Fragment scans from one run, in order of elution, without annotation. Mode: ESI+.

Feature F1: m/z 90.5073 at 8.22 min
**large [>50%]** 88.0047
**small [<15%]** 84.9462

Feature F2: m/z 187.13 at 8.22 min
**large [>50%]** 88.0220 / 116.9519 / 117.9598 / 118.9676
**medium [15-50%]** 119.9753 / 134.9622 / 145.9544 / 163.9646 / 187.1264
**small [<15%]** 83.0860 / 100.9571 / 135.9702 / 141.9835

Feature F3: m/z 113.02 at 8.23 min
**large [>50%]** 90.0012
**medium [15-50%]** 89.0023 / 99.0064

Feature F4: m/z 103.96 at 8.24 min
**large [>50%]** 103.9562
**medium [15-50%]** 98.0955

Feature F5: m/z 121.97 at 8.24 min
**large [>50%]** 121.9663
**small [<15%]** 95.0606 / 103.9561

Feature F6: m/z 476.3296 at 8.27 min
**large [>50%]** 347.1768
**medium [15-50%]** 291.1148
**small [<15%]** 403.2405

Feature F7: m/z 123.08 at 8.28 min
**large [>50%]** 82.0531
**small [<15%]** 81.0704 / 123.0808

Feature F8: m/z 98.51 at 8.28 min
**large [>50%]** 81.0706 / 87.0046

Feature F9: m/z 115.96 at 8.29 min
**large [>50%]** 92.9485
**medium [15-50%]** 98.0718

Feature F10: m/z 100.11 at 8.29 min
**large [>50%]** 83.0861 / 89.0024
**medium [15-50%]** 88.0047 / 98.0076 / 100.1124
**small [<15%]** 97.0099

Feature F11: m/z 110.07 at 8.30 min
**large [>50%]** 110.0715
**medium [15-50%]** 87.0046
**small [<15%]** 85.0075 / 93.0451 / 96.0094

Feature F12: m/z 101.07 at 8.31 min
**large [>50%]** 101.0714
**medium [15-50%]** 89.0025
**small [<15%]** 83.0497 / 84.0894 / 90.0012 / 98.0078

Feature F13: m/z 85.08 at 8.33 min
**large [>50%]** 85.0766
**small [<15%]** 82.4029

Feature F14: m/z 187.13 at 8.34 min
**large [>50%]** 88.0220 / 116.9519 / 117.9598
**medium [15-50%]** 118.9675 / 119.9754 / 134.9622 / 163.9652 / 187.1266
**small [<15%]** 83.0861 / 135.9703 / 141.9832 / 145.9545

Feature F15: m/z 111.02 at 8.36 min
**large [>50%]** 88.0048
**medium [15-50%]** 97.0100

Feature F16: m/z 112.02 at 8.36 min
**large [>50%]** 89.0025
**medium [15-50%]** 98.0077
**small [<15%]** 88.0048

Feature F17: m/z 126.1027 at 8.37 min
**large [>50%]** 126.1026
**medium [15-50%]** 85.0765 / 109.0764
**small [<15%]** 80.0166 / 82.0660 / 83.0610 / 84.0563 / 84.0812 / 84.9460 / 86.0841 / 99.0919 / 107.1146 / 116.9720

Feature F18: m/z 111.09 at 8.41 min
**large [>50%]** 88.0047 / 111.0919
**medium [15-50%]** 97.0099

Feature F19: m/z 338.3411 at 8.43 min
**large [>50%]** 338.3412
**medium [15-50%]** 83.0863
**small [<15%]** 81.0702 / 89.9542 / 95.0860 / 97.1016 / 109.1015 / 111.0807 / 114.0550 / 114.0914 / 121.1014 / 126.0553 / 135.1168 / 139.1118 / 149.1329 / 152.0706 / 155.8521 / 212.0980

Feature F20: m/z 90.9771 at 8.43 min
**large [>50%]** 88.0048
**medium [15-50%]** 89.0025
**small [<15%]** 84.9463 / 86.9417

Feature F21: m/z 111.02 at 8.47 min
**large [>50%]** 88.0048
**medium [15-50%]** 97.0099

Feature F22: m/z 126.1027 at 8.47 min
**large [>50%]** 126.1026
**medium [15-50%]** 85.0766 / 109.0763
**small [<15%]** 81.0453 / 82.0658 / 83.0609 / 84.0562 / 84.0686 / 84.0813 / 85.0405 / 86.0843 / 96.0814 / 98.0716 / 99.0920

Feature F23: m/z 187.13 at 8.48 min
**large [>50%]** 88.0220 / 116.9519 / 117.9596 / 118.9675 / 119.9753 / 187.1264
**medium [15-50%]** 83.0861 / 134.9624 / 145.9548 / 163.9656
**small [<15%]** 100.9572 / 105.0485 / 135.9698 / 141.9833 / 142.0689

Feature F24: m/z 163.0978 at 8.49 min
**large [>50%]** 163.0977
**medium [15-50%]** 81.0453 / 89.0603 / 122.0715 / 123.0795 / 136.0866
**small [<15%]** 82.0531 / 95.0608 / 105.0338 / 110.0719 / 121.0646 / 121.0765 / 145.0650

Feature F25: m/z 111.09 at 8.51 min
**large [>50%]** 88.0048 / 111.0920
**medium [15-50%]** 97.0100
**small [<15%]** 94.0657

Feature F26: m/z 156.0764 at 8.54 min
**large [>50%]** 98.0479 / 110.0715 / 139.0742
**medium [15-50%]** 114.0665 / 156.0799
**small [<15%]** 97.0768 / 98.0965 / 111.0916 / 113.1078 / 139.1231

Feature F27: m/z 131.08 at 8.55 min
**large [>50%]** 88.0048
**medium [15-50%]** 97.0100 / 115.9643
**small [<15%]** 85.0766 / 89.9405 / 107.9508 / 116.9723

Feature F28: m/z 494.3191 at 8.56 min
**large [>50%]** 309.1049 / 365.1677
**medium [15-50%]** 253.0419
**small [<15%]** 447.3451

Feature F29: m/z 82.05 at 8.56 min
**large [>50%]** 82.0531 / 82.0657
**medium [15-50%]** 81.0453 / 82.0486

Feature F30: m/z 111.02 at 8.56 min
**large [>50%]** 88.0048
**medium [15-50%]** 97.0100
**small [<15%]** 94.0652

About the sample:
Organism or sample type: Streptomyces albus
Mass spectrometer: Q Exactive
Preparation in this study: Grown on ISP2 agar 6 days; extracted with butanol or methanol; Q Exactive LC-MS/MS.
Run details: time: 6 days; medium: ISP2 agar; strain: J1074
Data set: Streptomyces albus J1074
Repository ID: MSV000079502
